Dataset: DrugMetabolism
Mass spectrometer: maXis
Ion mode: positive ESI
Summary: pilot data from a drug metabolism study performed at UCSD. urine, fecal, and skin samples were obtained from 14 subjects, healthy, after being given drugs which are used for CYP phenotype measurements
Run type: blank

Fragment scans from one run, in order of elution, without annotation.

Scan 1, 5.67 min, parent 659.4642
186.1231 : 100,
215.1432 : 77,
117.0876 : 69,
175.1314 : 51,
244.1658 : 48,
273.1852 : 34,
233.1741 : 33,
157.1010 : 31,
81.0262 : 30,
389.2517 : 25,
447.2919 : 24,
621.4150 : 22,
505.3360 : 22,
657.4884 : 21,
99.0762 : 21,
563.3759 : 20,
101.0921 : 15,
302.2086 : 15

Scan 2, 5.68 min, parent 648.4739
175.1306 : 100,
117.0876 : 85,
233.1740 : 82,
108.0826 : 75,
137.1038 : 71,
337.1050 : 57,
166.1253 : 47,
204.1527 : 40,
99.0758 : 31,
115.0710 : 28,
291.2146 : 26,
195.1474 : 24,
262.1933 : 23,
87.0396 : 20,
157.1209 : 16,
159.1353 : 10,
234.1768 : 9,
367.2698 : 8

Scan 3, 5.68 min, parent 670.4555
670.4548 : 100,
668.4722 : 2,
668.3884 : 2,
667.4221 : 2,
365.1302 : 2,
667.5047 : 1,
667.3787 : 1,
667.9917 : 1,
244.1685 : 1,
186.1230 : 1,
273.1884 : 1,
668.1208 : 1,
667.0989 : 1,
667.5726 : 1,
401.2110 : 1,
225.0747 : 1,
169.0101 : 1,
447.3118 : 1

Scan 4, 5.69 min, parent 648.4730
175.1308 : 100,
117.0876 : 84,
233.1741 : 70,
337.1053 : 67,
137.1045 : 62,
108.0822 : 52,
166.1261 : 42,
204.1519 : 34,
115.0719 : 29,
99.0769 : 22,
291.2153 : 20,
262.1943 : 17,
157.1205 : 16,
338.1062 : 15,
367.2671 : 13,
195.1472 : 12,
101.0923 : 10,
87.0380 : 10

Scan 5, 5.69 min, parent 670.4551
670.4568 : 100,
668.4863 : 3,
667.5060 : 2,
667.4669 : 2,
667.3843 : 2,
365.1316 : 1,
215.1406 : 1,
273.1830 : 1,
667.8029 : 1,
175.1338 : 1,
186.1236 : 1,
302.2093 : 1,
667.9849 : 1,
233.1776 : 1,
389.2517 : 1,
117.0872 : 1,
425.3460 : 1,
331.2085 : 1

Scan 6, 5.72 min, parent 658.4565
185.1147 : 100,
186.1225 : 77,
115.0715 : 65,
117.0869 : 53,
214.1360 : 45,
215.1433 : 40,
81.0264 : 36,
244.1651 : 33,
655.4355 : 30,
157.1005 : 30,
156.0941 : 29,
273.1871 : 27,
447.2944 : 26,
175.1317 : 25,
243.1570 : 25,
445.2787 : 25,
505.3328 : 20,
655.9345 : 19

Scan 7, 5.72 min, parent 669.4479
669.4481 : 100,
667.5137 : 9,
667.7903 : 6,
667.4503 : 5,
667.3795 : 5,
666.7438 : 4,
365.1389 : 3,
666.4877 : 3,
186.1206 : 2,
227.1274 : 2,
175.1319 : 2,
244.1669 : 2,
117.0901 : 2,
667.0723 : 2,
115.0697 : 1,
233.1742 : 1,
204.1478 : 1,
271.1968 : 1

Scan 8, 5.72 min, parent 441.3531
441.3563 : 100,
439.3500 : 15,
438.3449 : 9,
423.3254 : 7,
425.3403 : 5,
424.3316 : 5,
427.3586 : 3,
421.3532 : 3,
405.3116 : 2,
81.0639 : 2,
231.1451 : 2,
219.1712 : 2,
111.1129 : 2,
203.1812 : 2,
423.4264 : 2,
159.1156 : 2,
273.1813 : 2,
199.1191 : 2

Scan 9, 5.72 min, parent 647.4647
337.1050 : 100,
175.1312 : 79,
108.0824 : 67,
117.0875 : 63,
166.1256 : 62,
115.0711 : 55,
137.1039 : 49,
233.1745 : 49,
204.1538 : 40,
99.0761 : 27,
87.0391 : 26,
644.4747 : 22,
645.4923 : 16,
157.1178 : 13,
645.4355 : 13,
118.0899 : 12,
291.2138 : 12,
231.1581 : 12

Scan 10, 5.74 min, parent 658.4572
655.4324 : 100,
655.9325 : 89,
185.1140 : 74,
115.0724 : 35,
656.4360 : 33,
214.1362 : 32,
656.9382 : 24,
117.0873 : 22,
272.1797 : 19,
387.2351 : 17,
186.1212 : 17,
243.1546 : 16,
233.1733 : 15,
156.0925 : 14,
175.1316 : 13,
445.2722 : 12,
173.1148 : 12,
329.1934 : 12

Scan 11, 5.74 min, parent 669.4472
669.4465 : 100,
667.5095 : 17,
667.4525 : 17,
397.2187 : 10,
667.7889 : 9,
666.4836 : 8,
459.3221 : 8,
415.2318 : 7,
666.7468 : 7,
665.4940 : 6,
666.9644 : 6,
667.0740 : 5,
483.3694 : 5,
365.1301 : 4,
653.4617 : 4,
460.3282 : 4,
87.0368 : 4,
667.9374 : 4

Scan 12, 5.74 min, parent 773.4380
459.3238 : 100,
460.3278 : 33,
337.1053 : 23,
461.3319 : 5,
338.1093 : 5,
769.5593 : 3

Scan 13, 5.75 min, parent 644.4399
117.0882 : 100,
87.0385 : 93,
200.1200 : 73,
229.1402 : 71,
175.1309 : 68,
108.0827 : 62,
641.4673 : 57,
417.2454 : 50,
115.0725 : 46,
642.4611 : 41,
233.1773 : 41,
258.1596 : 36,
359.2030 : 36,
81.0248 : 34,
203.1250 : 32,
641.4211 : 29,
157.1211 : 28,
293.2053 : 26

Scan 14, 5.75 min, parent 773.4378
459.3231 : 100,
460.3273 : 28,
337.1039 : 20,
770.4493 : 5,
461.3311 : 4,
771.5479 : 4,
769.5338 : 3,
338.1116 : 3,
771.4833 : 3,
477.3298 : 3

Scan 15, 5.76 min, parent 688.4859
117.0871 : 100,
186.1216 : 76,
215.1456 : 48,
175.1291 : 46,
244.1656 : 38,
233.1703 : 30,
273.1870 : 26,
81.0254 : 26,
157.1173 : 24,
685.5065 : 24,
115.0725 : 23,
302.2059 : 22,
389.2503 : 20,
563.3851 : 18,
99.0773 : 16,
291.2262 : 15,
447.2936 : 15,
331.2324 : 15

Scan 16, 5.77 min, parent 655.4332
655.4323 : 100,
338.1072 : 18,
337.1061 : 17,
217.1018 : 7,
652.4286 : 6,
311.2940 : 5,
200.1198 : 5,
652.0629 : 4,
652.9460 : 4,
117.0874 : 4,
157.1038 : 4,
273.1845 : 4,
157.1154 : 4,
175.1332 : 4,
653.4566 : 4,
108.0810 : 3,
137.1038 : 3,
185.1149 : 3

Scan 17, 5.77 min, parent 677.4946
365.1353 : 100,
175.1320 : 66,
117.0873 : 55,
337.1043 : 51,
204.1538 : 34,
108.0808 : 33,
366.1417 : 27,
233.1746 : 26,
137.1039 : 22,
291.2193 : 17,
675.4501 : 14,
338.1063 : 11,
87.0386 : 10,
262.1972 : 10,
674.4449 : 10,
146.1107 : 8,
166.1247 : 8,
99.0759 : 8

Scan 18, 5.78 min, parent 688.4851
186.1218 : 100,
244.1675 : 65,
117.0865 : 56,
175.1318 : 51,
215.1436 : 51,
157.1000 : 44,
273.1866 : 39,
505.3347 : 32,
389.2510 : 29,
563.3787 : 29,
621.4257 : 26,
233.1708 : 25,
99.0756 : 23,
447.2885 : 21,
115.0722 : 20,
331.2158 : 17,
302.2102 : 16,
302.7062 : 15

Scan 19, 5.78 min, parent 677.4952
365.1355 : 100,
175.1310 : 100,
117.0872 : 71,
233.1728 : 69,
108.0823 : 56,
204.1538 : 44,
137.1052 : 42,
337.1040 : 34,
166.1255 : 24,
157.1195 : 23,
291.2143 : 21,
87.0393 : 19,
262.1975 : 19,
366.1377 : 19,
675.4446 : 19,
99.0748 : 18,
101.0922 : 17,
483.3492 : 14

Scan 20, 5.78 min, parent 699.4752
699.4756 : 100,
697.4868 : 3,
244.1654 : 2,
389.2682 : 2,
441.3738 : 2,
696.4659 : 2,
337.0948 : 2,
688.4904 : 2,
186.1211 : 2,
505.3403 : 1,
385.0770 : 1,
239.0185 : 1,
206.1378 : 1,
696.5259 : 1,
157.1253 : 1,
338.1155 : 1,
311.2956 : 1,
696.5781 : 1

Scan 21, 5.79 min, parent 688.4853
186.1231 : 100,
215.1447 : 73,
117.0878 : 68,
244.1659 : 62,
157.1004 : 50,
505.3359 : 49,
175.1311 : 39,
389.2491 : 35,
273.1843 : 35,
233.1734 : 32,
621.4190 : 29,
157.1199 : 29,
447.2891 : 29,
563.3751 : 24,
679.4604 : 24,
302.2101 : 20,
506.3405 : 17,
101.0911 : 16

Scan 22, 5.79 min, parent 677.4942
175.1306 : 100,
117.0876 : 77,
137.1043 : 59,
233.1750 : 56,
204.1530 : 53,
108.0818 : 50,
166.1258 : 38,
365.1361 : 37,
262.1948 : 28,
115.0721 : 25,
291.2166 : 23,
87.0386 : 19,
99.0760 : 18,
157.1210 : 17,
195.1465 : 17,
337.1037 : 17,
101.0914 : 12,
367.2704 : 9

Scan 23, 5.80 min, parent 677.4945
175.1313 : 100,
108.0817 : 78,
117.0874 : 73,
233.1748 : 72,
137.1042 : 58,
365.1358 : 54,
166.1253 : 53,
204.1523 : 51,
291.2131 : 26,
115.0711 : 25,
262.1953 : 23,
157.1200 : 21,
99.0764 : 20,
337.1053 : 16,
87.0396 : 15,
195.1465 : 15,
367.2702 : 14,
101.0910 : 12

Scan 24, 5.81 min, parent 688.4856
186.1224 : 100,
215.1432 : 76,
117.0875 : 57,
244.1647 : 52,
175.1312 : 42,
273.1864 : 38,
447.2940 : 30,
157.1004 : 29,
389.2522 : 29,
679.4598 : 26,
233.1736 : 25,
115.0710 : 25,
81.0257 : 24,
505.3302 : 24,
563.3730 : 24,
621.4180 : 20,
99.0767 : 19,
157.1179 : 18

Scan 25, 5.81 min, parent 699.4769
699.4760 : 100,
186.1225 : 2,
697.5284 : 2,
696.9949 : 2,
244.1686 : 1,
215.1422 : 1,
273.1868 : 1,
696.4562 : 1,
233.1720 : 1,
302.7114 : 1,
302.2098 : 1,
331.2259 : 1,
157.0991 : 1,
389.2610 : 1,
688.5011 : 1,
117.0861 : 1,
697.4285 : 1,
177.1135 : 1

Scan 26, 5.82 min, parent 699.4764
699.4759 : 100,
697.4975 : 3,
696.9971 : 2,
215.1426 : 2,
117.0851 : 1,
273.1869 : 1,
186.1251 : 1,
389.2562 : 1,
157.0991 : 1,
302.2084 : 1,
696.5082 : 1,
244.1713 : 1,
447.2973 : 1,
688.9893 : 1,
233.1726 : 1,
696.4709 : 1,
175.1344 : 1,
505.3272 : 1

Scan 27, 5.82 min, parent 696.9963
696.9995 : 100,
186.1228 : 75,
115.0693 : 66,
215.1422 : 64,
117.0857 : 53,
244.1657 : 49,
695.4201 : 43,
505.3256 : 42,
447.2938 : 40,
157.1015 : 35,
273.1789 : 34,
175.1315 : 31,
693.6156 : 27,
693.4889 : 25,
694.4594 : 25,
224.1507 : 24,
214.1337 : 23,
390.2702 : 23

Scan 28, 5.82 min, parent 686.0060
186.1225 : 100,
215.1433 : 80,
244.1637 : 61,
117.0878 : 57,
175.1310 : 55,
447.2934 : 50,
505.3358 : 49,
389.2517 : 46,
273.1875 : 43,
214.1359 : 43,
233.1748 : 42,
563.3770 : 37,
157.0996 : 35,
81.0259 : 35,
115.0715 : 35,
185.1126 : 32,
302.2076 : 32,
445.2784 : 28

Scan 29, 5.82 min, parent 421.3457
180.9890 : 100,
95.0821 : 40,
401.3529 : 39,
237.0526 : 37,
198.9957 : 36,
123.1131 : 34,
239.1449 : 31,
243.2105 : 31,
269.2245 : 30,
241.1936 : 28,
241.2178 : 26,
312.1251 : 25,
367.1896 : 25,
119.0845 : 24,
189.1659 : 23,
405.3378 : 22,
163.0652 : 21,
273.2138 : 21

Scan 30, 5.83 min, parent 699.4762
699.4758 : 100,
697.5055 : 3,
696.9968 : 3,
697.4406 : 2,
215.1445 : 2,
696.4924 : 2,
186.1204 : 1,
117.0855 : 1,
447.2812 : 1,
273.1824 : 1,
244.1622 : 1,
688.4818 : 1,
175.1329 : 1,
233.1748 : 1,
115.0733 : 1,
688.9738 : 1,
311.2099 : 1,
157.1009 : 1

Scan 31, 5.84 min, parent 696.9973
186.1208 : 100,
695.4543 : 92,
389.2497 : 82,
693.4625 : 77,
157.1220 : 65,
244.1630 : 65,
157.1024 : 62,
697.0009 : 61,
117.0848 : 56,
693.6166 : 55,
447.3097 : 54,
693.5131 : 54,
331.2267 : 52,
273.1873 : 52,
115.0720 : 48,
694.4723 : 43,
175.1324 : 41,
688.9720 : 41

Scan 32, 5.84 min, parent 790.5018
790.5032 : 100,
365.1340 : 10,
787.5467 : 10,
788.5565 : 9,
788.0201 : 8,
337.1114 : 7,
175.1313 : 5,
445.2301 : 5,
210.1140 : 5,
477.3563 : 5,
107.0833 : 3,
115.1142 : 3,
787.6219 : 3,
99.0751 : 3,
85.0972 : 3,
309.1896 : 3,
199.1246 : 3,
786.5192 : 3

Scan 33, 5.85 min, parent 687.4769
684.4539 : 100,
684.9537 : 62,
185.1146 : 57,
115.0723 : 53,
186.1237 : 43,
117.0863 : 36,
685.4562 : 33,
243.1575 : 33,
215.1442 : 31,
214.1373 : 31,
389.2515 : 30,
156.0929 : 28,
447.2951 : 28,
244.1652 : 25,
445.2794 : 24,
81.0276 : 22,
175.1302 : 22,
621.4225 : 21

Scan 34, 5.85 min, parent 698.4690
698.4695 : 100,
695.9906 : 5,
696.4970 : 3,
117.0869 : 3,
695.4019 : 3,
695.4705 : 3,
157.1189 : 2,
337.1016 : 2,
215.1477 : 2,
87.0383 : 2,
186.1263 : 2,
696.4347 : 2,
695.5168 : 2,
244.1541 : 2,
695.3531 : 2,
447.2775 : 2,
185.1175 : 2,
366.2243 : 2

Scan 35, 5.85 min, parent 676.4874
365.1378 : 100,
175.1306 : 61,
108.0825 : 61,
337.1036 : 52,
233.1740 : 52,
117.0870 : 47,
137.1029 : 44,
204.1543 : 38,
115.0719 : 36,
166.1270 : 32,
87.0392 : 30,
195.1459 : 26,
99.0768 : 25,
262.1940 : 24,
200.1218 : 24,
157.1210 : 23,
673.4710 : 14,
291.2181 : 14

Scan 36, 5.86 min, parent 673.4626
200.1207 : 100,
117.0873 : 97,
671.5047 : 85,
175.1312 : 78,
87.0394 : 68,
229.1407 : 52,
233.1740 : 48,
115.0704 : 47,
99.0759 : 46,
81.0262 : 46,
108.0833 : 44,
101.0909 : 41,
137.1038 : 40,
177.1187 : 33,
166.1254 : 32,
203.1288 : 32,
475.2867 : 31,
670.4559 : 29

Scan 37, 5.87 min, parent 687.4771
684.4530 : 100,
684.9550 : 90,
685.4608 : 31,
115.0726 : 14,
185.1151 : 14,
685.9597 : 13,
243.1562 : 13,
214.1369 : 12,
117.0888 : 9,
186.1225 : 8,
215.1443 : 7,
387.2371 : 7,
315.0341 : 6,
389.2503 : 6,
295.0088 : 6,
157.1040 : 5,
388.2431 : 5,
313.0146 : 5

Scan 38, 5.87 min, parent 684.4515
684.4520 : 100,
680.9439 : 18,
185.1143 : 13,
681.4409 : 12,
186.1233 : 9,
115.0726 : 8,
387.2368 : 8,
214.1357 : 7,
681.9579 : 6,
157.1200 : 5,
175.1302 : 4,
243.1594 : 4,
445.2713 : 4,
156.0934 : 4,
215.1438 : 4,
680.4355 : 4,
503.3249 : 4,
295.0087 : 4

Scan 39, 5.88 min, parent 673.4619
87.0395 : 100,
200.1219 : 77,
229.1419 : 73,
671.5076 : 60,
258.1621 : 48,
117.0863 : 37,
81.0269 : 36,
233.1729 : 29,
101.0936 : 26,
203.1271 : 24,
115.0707 : 23,
475.2895 : 23,
99.0771 : 22,
177.1180 : 18,
673.4708 : 18,
671.4210 : 17,
175.1313 : 17,
137.1028 : 16

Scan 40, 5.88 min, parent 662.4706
87.0397 : 100,
175.1317 : 96,
117.0878 : 91,
233.1743 : 78,
658.9324 : 76,
659.4303 : 61,
166.1262 : 55,
137.1043 : 51,
115.0725 : 40,
108.0826 : 32,
204.1522 : 29,
659.4886 : 25,
349.2563 : 22,
660.4555 : 20,
262.1938 : 20,
157.1207 : 20,
99.0761 : 18,
425.3142 : 18

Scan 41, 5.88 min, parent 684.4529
684.4524 : 100,
680.9396 : 21,
681.4423 : 17,
297.0261 : 13,
315.0345 : 10,
427.1571 : 6,
371.0963 : 5,
186.1248 : 5,
243.1622 : 4,
115.0745 : 4,
681.9739 : 4,
258.1598 : 4,
682.4844 : 4,
682.4500 : 3,
87.0386 : 3,
681.9309 : 3,
302.2040 : 3,
101.0927 : 3

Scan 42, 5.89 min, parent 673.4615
87.0388 : 100,
200.1199 : 98,
671.5052 : 72,
229.1398 : 71,
81.0260 : 57,
287.1833 : 50,
258.1605 : 38,
203.1255 : 28,
233.1733 : 27,
186.1250 : 24,
99.0773 : 23,
175.1288 : 22,
244.1639 : 21,
117.0877 : 20,
533.3282 : 20,
365.1339 : 20,
273.1862 : 20,
671.4302 : 18

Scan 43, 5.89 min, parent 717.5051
244.1646 : 100,
215.1449 : 98,
186.1226 : 64,
175.1308 : 61,
715.5208 : 50,
117.0875 : 42,
273.1901 : 38,
505.3343 : 32,
389.2537 : 31,
447.2956 : 30,
621.4169 : 25,
233.1772 : 24,
717.5009 : 21,
390.2569 : 19,
679.4497 : 19,
115.0698 : 18,
302.2119 : 18,
563.3663 : 18

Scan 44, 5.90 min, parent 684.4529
684.4529 : 100,
680.9436 : 23,
681.4510 : 16,
297.0231 : 12,
681.9476 : 7,
315.0381 : 5,
225.0399 : 5,
661.9614 : 5,
427.1550 : 3,
682.4681 : 3,
613.3528 : 3,
186.1277 : 3,
371.1044 : 3,
483.2240 : 3,
200.1193 : 2,
115.0702 : 2,
680.6705 : 2,
682.5364 : 2

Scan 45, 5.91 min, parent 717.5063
186.1227 : 100,
244.1652 : 85,
215.1444 : 84,
117.0871 : 62,
175.1308 : 51,
273.1863 : 49,
447.2971 : 48,
157.1007 : 41,
389.2527 : 39,
505.3358 : 36,
302.2061 : 36,
715.5345 : 35,
233.1732 : 28,
563.3777 : 28,
679.4539 : 24,
81.0269 : 22,
331.2205 : 22,
621.4150 : 20

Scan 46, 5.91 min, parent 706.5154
175.1311 : 100,
702.9534 : 92,
233.1746 : 91,
117.0873 : 89,
137.1040 : 54,
108.0816 : 50,
703.4545 : 49,
365.1386 : 47,
262.1962 : 45,
204.1532 : 44,
291.2166 : 34,
115.0720 : 34,
166.1266 : 33,
337.1051 : 32,
99.0767 : 25,
703.9546 : 23,
87.0384 : 19,
349.2556 : 18

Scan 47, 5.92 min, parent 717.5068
186.1227 : 100,
244.1662 : 69,
215.1435 : 67,
117.0869 : 66,
273.1857 : 58,
175.1316 : 49,
447.2939 : 43,
302.2072 : 42,
157.1013 : 37,
621.4167 : 37,
505.3354 : 36,
389.2529 : 36,
233.1741 : 29,
99.0770 : 28,
563.3752 : 25,
331.2255 : 24,
115.0714 : 24,
157.1177 : 22

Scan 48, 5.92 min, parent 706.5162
233.1744 : 100,
117.0876 : 100,
175.1310 : 100,
702.9540 : 75,
204.1535 : 61,
137.1040 : 60,
108.0821 : 53,
166.1256 : 52,
703.4537 : 37,
262.1971 : 34,
291.2161 : 32,
115.0727 : 31,
157.1195 : 29,
365.1377 : 29,
195.1474 : 20,
101.0921 : 19,
703.9538 : 19,
337.1048 : 17

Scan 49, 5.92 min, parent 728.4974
728.4969 : 100,
724.9675 : 16,
337.1058 : 11,
725.4694 : 7,
725.9724 : 4,
724.4672 : 3,
726.4693 : 2,
338.1053 : 2,
186.1252 : 2,
273.1877 : 2,
726.5223 : 2,
175.1324 : 1,
505.3379 : 1,
233.1743 : 1,
117.0886 : 1,
157.0999 : 1,
302.2098 : 1,
447.2944 : 1

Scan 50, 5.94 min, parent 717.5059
186.1224 : 100,
215.1443 : 92,
244.1660 : 71,
117.0872 : 65,
175.1310 : 63,
273.1866 : 58,
447.2930 : 47,
389.2536 : 42,
233.1734 : 38,
157.1017 : 33,
621.4167 : 33,
505.3334 : 32,
302.2085 : 32,
563.3752 : 31,
679.4585 : 26,
99.0761 : 24,
185.1136 : 24,
115.0705 : 21

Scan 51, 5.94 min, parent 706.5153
175.1312 : 100,
233.1745 : 84,
117.0868 : 79,
137.1043 : 57,
108.0822 : 57,
204.1526 : 50,
702.9537 : 47,
115.0713 : 37,
262.1959 : 34,
291.2166 : 34,
166.1264 : 32,
365.1369 : 30,
703.4559 : 28,
157.1208 : 25,
99.0754 : 22,
101.0914 : 16,
195.1482 : 16,
309.2248 : 13

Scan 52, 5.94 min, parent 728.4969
728.4976 : 100,
724.9656 : 7,
725.4714 : 3,
726.0195 : 2,
724.4695 : 2,
726.5137 : 2,
186.1214 : 1,
244.1670 : 1,
302.2093 : 1,
725.4084 : 1,
725.5526 : 1,
725.9703 : 1,
215.1420 : 1,
447.2948 : 1,
621.4215 : 1,
337.1063 : 1,
117.0878 : 1,
233.1747 : 1

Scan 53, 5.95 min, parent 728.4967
728.4966 : 100,
724.9683 : 4,
726.5199 : 3,
726.0205 : 3,
725.4790 : 2,
724.4649 : 1,
215.1445 : 1,
175.1317 : 1,
244.1655 : 1,
273.1882 : 1,
186.1239 : 1,
447.2911 : 1,
717.5054 : 1,
563.3761 : 1,
117.0835 : 1,
415.3613 : 1,
185.1171 : 1,
331.2262 : 1

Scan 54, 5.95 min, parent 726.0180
724.4656 : 100,
726.0181 : 27,
117.0874 : 20,
244.1637 : 16,
215.1430 : 12,
723.3938 : 12,
157.0997 : 11,
175.1319 : 11,
447.2953 : 11,
723.5361 : 11,
717.5125 : 11,
186.1215 : 10,
302.2022 : 10,
679.4642 : 9,
233.1736 : 9,
273.1880 : 8,
621.4207 : 7,
505.3348 : 7

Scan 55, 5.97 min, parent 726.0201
724.4665 : 100,
726.0202 : 37,
215.1447 : 27,
723.5372 : 23,
621.4160 : 21,
233.1747 : 19,
679.4602 : 17,
389.2662 : 15,
302.2091 : 14,
313.1989 : 14,
563.3737 : 14,
117.0863 : 14,
81.0254 : 12,
273.1835 : 11,
166.1255 : 10,
447.2888 : 9,
360.2536 : 9,
175.1270 : 9

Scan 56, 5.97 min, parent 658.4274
658.4260 : 100,
186.1239 : 7,
656.4888 : 7,
655.4587 : 7,
655.4999 : 6,
656.4400 : 5,
655.9410 : 4,
302.2046 : 4,
380.2457 : 4,
133.0833 : 4,
273.1895 : 4,
137.1075 : 3,
117.0862 : 3,
438.2871 : 3,
248.1613 : 3,
380.7507 : 3,
623.4292 : 3,
259.1793 : 3

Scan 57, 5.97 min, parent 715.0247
713.4733 : 100,
186.1233 : 74,
215.1439 : 67,
244.1655 : 51,
447.2917 : 39,
117.0875 : 39,
273.1871 : 33,
185.1146 : 33,
389.2535 : 32,
563.3766 : 30,
115.0704 : 29,
505.3336 : 28,
157.1001 : 28,
175.1317 : 27,
445.2765 : 23,
81.0258 : 22,
621.4165 : 22,
214.1357 : 22

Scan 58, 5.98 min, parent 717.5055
713.9777 : 100,
186.1212 : 73,
714.4758 : 66,
215.1438 : 63,
244.1658 : 56,
185.1147 : 42,
175.1305 : 40,
447.2939 : 40,
273.1856 : 37,
117.0878 : 34,
214.1358 : 33,
233.1754 : 31,
713.4699 : 30,
505.3347 : 30,
621.4146 : 28,
81.0261 : 28,
302.2092 : 26,
115.0722 : 25

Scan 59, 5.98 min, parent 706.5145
175.1306 : 100,
233.1737 : 85,
117.0878 : 83,
204.1523 : 62,
108.0822 : 56,
137.1035 : 55,
365.1355 : 53,
115.0715 : 52,
291.2169 : 51,
262.1945 : 41,
166.1262 : 39,
99.0764 : 31,
157.1196 : 30,
87.0393 : 29,
101.0914 : 24,
702.9521 : 21,
195.1467 : 20,
367.2718 : 18

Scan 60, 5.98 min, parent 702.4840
175.1309 : 100,
117.0868 : 73,
200.1195 : 66,
233.1727 : 59,
108.0819 : 44,
87.0395 : 39,
137.1056 : 36,
229.1416 : 34,
115.0731 : 33,
204.1546 : 27,
365.1431 : 26,
166.1257 : 23,
99.0774 : 19,
258.1606 : 19,
699.4910 : 18,
262.1954 : 18,
81.0254 : 17,
195.1463 : 16

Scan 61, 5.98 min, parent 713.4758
713.4736 : 100,
215.1434 : 21,
244.1640 : 20,
185.1143 : 19,
115.0730 : 17,
273.1847 : 14,
186.1220 : 14,
117.0878 : 12,
387.2355 : 11,
447.2925 : 11,
175.1312 : 11,
214.1360 : 10,
505.3346 : 8,
711.5366 : 8,
243.1545 : 8,
157.1217 : 7,
619.3965 : 7,
99.0763 : 7

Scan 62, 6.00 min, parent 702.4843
87.0384 : 100,
200.1209 : 82,
175.1320 : 74,
115.0715 : 50,
233.1735 : 41,
229.1430 : 39,
117.0883 : 38,
81.0270 : 34,
203.1255 : 32,
365.1331 : 30,
166.1244 : 28,
258.1616 : 27,
204.1509 : 25,
101.0917 : 24,
287.1832 : 24,
108.0822 : 24,
137.1042 : 22,
99.0746 : 21

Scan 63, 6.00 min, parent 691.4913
175.1313 : 100,
117.0875 : 67,
137.1050 : 65,
233.1754 : 62,
87.0396 : 59,
115.0719 : 45,
166.1265 : 43,
99.0748 : 39,
157.1183 : 36,
108.0844 : 35,
204.1463 : 22,
689.4933 : 20,
291.2150 : 17,
262.1964 : 16,
349.2622 : 15,
203.1290 : 15,
689.4586 : 15,
195.1469 : 14

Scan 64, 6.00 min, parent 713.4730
713.4739 : 100,
711.5313 : 10,
185.1159 : 8,
621.4160 : 7,
115.0736 : 7,
563.3787 : 7,
233.1711 : 7,
505.3312 : 6,
117.0869 : 6,
101.0927 : 5,
447.2941 : 5,
561.3630 : 5,
679.4562 : 5,
215.1464 : 5,
244.1667 : 5,
186.1227 : 4,
273.1862 : 4,
156.0934 : 4

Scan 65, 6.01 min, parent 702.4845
87.0385 : 100,
200.1208 : 75,
229.1416 : 65,
117.0883 : 63,
258.1617 : 51,
175.1329 : 50,
81.0267 : 42,
233.1753 : 36,
203.1260 : 33,
101.0912 : 27,
341.1938 : 26,
316.2050 : 25,
365.1415 : 25,
475.2864 : 25,
287.1838 : 24,
261.1710 : 23,
417.2427 : 23,
115.0710 : 22

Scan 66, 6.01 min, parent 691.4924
87.0387 : 100,
175.1304 : 72,
117.0889 : 68,
108.0803 : 38,
166.1266 : 37,
233.1727 : 35,
137.1030 : 31,
195.1462 : 27,
157.1172 : 27,
291.2199 : 27,
99.0779 : 24,
115.0696 : 23,
687.9481 : 22,
262.1933 : 21,
101.0910 : 20,
689.5171 : 20,
425.3059 : 18,
349.2595 : 16

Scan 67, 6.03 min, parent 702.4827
87.0393 : 100,
200.1199 : 81,
365.1392 : 66,
229.1412 : 60,
287.1840 : 54,
99.0764 : 40,
258.1594 : 39,
203.1212 : 36,
117.0885 : 35,
233.1713 : 34,
287.6901 : 32,
417.2433 : 30,
81.0250 : 30,
397.2176 : 30,
475.2893 : 29,
204.1531 : 27,
175.1294 : 25,
273.2049 : 24

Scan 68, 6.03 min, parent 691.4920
689.5114 : 100,
108.0837 : 80,
87.0391 : 79,
175.1307 : 74,
233.1750 : 67,
115.0707 : 64,
117.0868 : 56,
688.4587 : 52,
166.1275 : 41,
687.9516 : 31,
99.0769 : 27,
291.2227 : 23,
157.1194 : 22,
203.1339 : 18,
137.1035 : 17,
635.4132 : 17,
349.2532 : 16,
118.0905 : 15

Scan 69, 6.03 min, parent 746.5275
186.1214 : 100,
244.1653 : 81,
273.1866 : 76,
215.1435 : 75,
117.0880 : 67,
175.1313 : 67,
447.2934 : 46,
505.3328 : 44,
233.1753 : 33,
302.2062 : 33,
679.4611 : 31,
389.2559 : 31,
157.1013 : 29,
99.0775 : 26,
331.2257 : 26,
157.1210 : 26,
621.4195 : 25,
101.0905 : 24

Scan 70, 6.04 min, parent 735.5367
175.1305 : 100,
117.0871 : 79,
233.1742 : 62,
108.0821 : 60,
204.1536 : 45,
137.1038 : 37,
291.2166 : 35,
166.1254 : 33,
157.1202 : 32,
262.1961 : 30,
115.0716 : 21,
195.1461 : 20,
367.2678 : 17,
483.3516 : 14,
425.3105 : 13,
99.0759 : 13,
337.1081 : 13,
309.2243 : 12

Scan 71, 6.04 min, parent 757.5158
757.5182 : 100,
755.5430 : 4,
117.0875 : 3,
755.0385 : 3,
175.1293 : 2,
754.5595 : 2,
244.1630 : 1,
753.5441 : 1,
302.2070 : 1,
746.5444 : 1,
753.9932 : 1,
215.1432 : 1,
445.2320 : 1,
447.2850 : 1,
621.4193 : 1,
115.0711 : 1,
331.2317 : 1,
737.4948 : 1

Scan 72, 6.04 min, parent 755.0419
751.5159 : 100,
753.4673 : 84,
752.5060 : 54,
447.2932 : 52,
505.3381 : 43,
186.1221 : 42,
389.2544 : 42,
331.7241 : 32,
337.1022 : 32,
746.5238 : 30,
175.1281 : 29,
331.2369 : 29,
445.2258 : 27,
117.0869 : 26,
273.1888 : 25,
679.4511 : 25,
752.5592 : 25,
157.1039 : 24

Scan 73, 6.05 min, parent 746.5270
186.1231 : 100,
215.1433 : 74,
117.0871 : 72,
244.1657 : 64,
273.1880 : 56,
175.1306 : 55,
447.2943 : 44,
302.2075 : 40,
389.2523 : 36,
233.1726 : 32,
621.4191 : 31,
563.3749 : 30,
331.2274 : 26,
157.1006 : 26,
505.3334 : 24,
157.1199 : 22,
101.0922 : 21,
99.0755 : 20

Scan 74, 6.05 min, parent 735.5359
175.1319 : 100,
233.1733 : 73,
117.0873 : 61,
262.1948 : 46,
204.1532 : 36,
137.1038 : 36,
108.0824 : 32,
166.1262 : 30,
115.0719 : 23,
87.0390 : 20,
157.1198 : 19,
195.1481 : 18,
291.2174 : 17,
101.0912 : 16,
99.0751 : 15,
234.1783 : 12,
367.2677 : 12,
425.3149 : 11
